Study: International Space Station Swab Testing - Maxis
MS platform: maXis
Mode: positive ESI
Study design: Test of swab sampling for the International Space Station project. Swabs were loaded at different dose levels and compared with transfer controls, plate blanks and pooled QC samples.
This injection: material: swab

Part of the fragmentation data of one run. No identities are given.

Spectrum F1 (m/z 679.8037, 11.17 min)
117.091:52
351.223:42
365.132:56
380.241:68
389.248:57
409.264:95
438.285:100
438.787:42
447.289:79
467.305:89
496.326:81
496.828:41
505.332:48
525.346:57
554.366:40
676.781:85
677.115:91
677.451:77

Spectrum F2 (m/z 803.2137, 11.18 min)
380.245:1
409.265:2
409.763:1
438.284:2
447.296:1
467.312:3
467.812:2
496.325:2
525.346:2
525.839:1
554.869:1
583.393:1
612.915:1
679.458:1
686.795:2
687.132:3
795.537:1
803.214:100

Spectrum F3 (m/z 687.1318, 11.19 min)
117.091:1
380.243:1
389.248:1
409.264:1
409.764:1
438.283:1
438.786:1
447.291:1
467.305:1
496.328:1
496.827:1
505.332:1
525.345:1
563.373:1
621.417:1
679.456:1
685.433:3
687.131:100

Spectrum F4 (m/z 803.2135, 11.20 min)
175.131:1
233.173:1
380.241:2
389.243:1
438.283:3
467.305:2
467.818:2
496.328:1
525.340:2
554.369:2
612.406:1
686.795:3
687.135:3
687.449:2
687.793:1
737.499:1
783.865:2
803.215:100

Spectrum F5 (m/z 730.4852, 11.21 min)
287.146:2
389.244:2
403.230:2
467.299:3
474.295:3
503.314:2
505.337:2
532.343:2
561.857:2
661.450:2
685.432:3
686.437:29
686.793:13
687.132:13
687.454:10
687.797:3
710.793:2
730.484:100

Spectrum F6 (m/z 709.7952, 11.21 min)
365.134:9
495.265:3
686.797:82
687.132:100
687.465:68
687.800:32
688.136:11
706.145:12
706.478:14
706.814:12
707.146:7
707.479:3

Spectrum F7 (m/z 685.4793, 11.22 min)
117.091:46
175.132:37
380.245:62
389.250:74
409.264:81
438.285:90
438.786:43
447.290:100
467.306:92
467.807:44
496.327:72
496.830:36
505.331:74
525.349:48
554.370:37
563.371:65
621.413:75
679.458:95

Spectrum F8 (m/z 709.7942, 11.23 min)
365.132:9
686.797:83
687.130:100
687.466:77
687.799:33
688.136:12
688.474:3
706.140:17
706.479:24
706.811:17
707.145:7
707.486:5

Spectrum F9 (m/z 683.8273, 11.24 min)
117.091:47
175.132:39
380.245:68
389.250:76
409.266:100
409.766:39
438.285:96
438.788:47
447.289:89
467.306:85
467.809:49
496.328:71
496.829:40
505.332:71
525.350:50
563.373:58
621.413:66
679.458:84

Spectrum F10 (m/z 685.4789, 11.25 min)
117.091:39
380.242:56
389.248:70
409.266:100
409.765:36
438.285:89
438.788:51
447.291:77
467.306:98
467.805:40
496.325:67
496.829:40
505.332:76
525.348:47
554.369:43
563.375:51
621.415:64
679.455:78

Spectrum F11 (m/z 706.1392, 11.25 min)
365.133:11
686.798:85
687.132:100
687.466:58
687.799:20
688.140:7
706.144:71

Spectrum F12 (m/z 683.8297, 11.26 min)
117.091:53
351.223:43
380.244:70
389.249:73
409.265:89
409.766:42
438.285:100
438.787:51
447.290:97
467.305:83
467.807:49
496.326:82
496.829:47
505.332:69
525.348:54
563.374:63
621.415:68
679.458:78
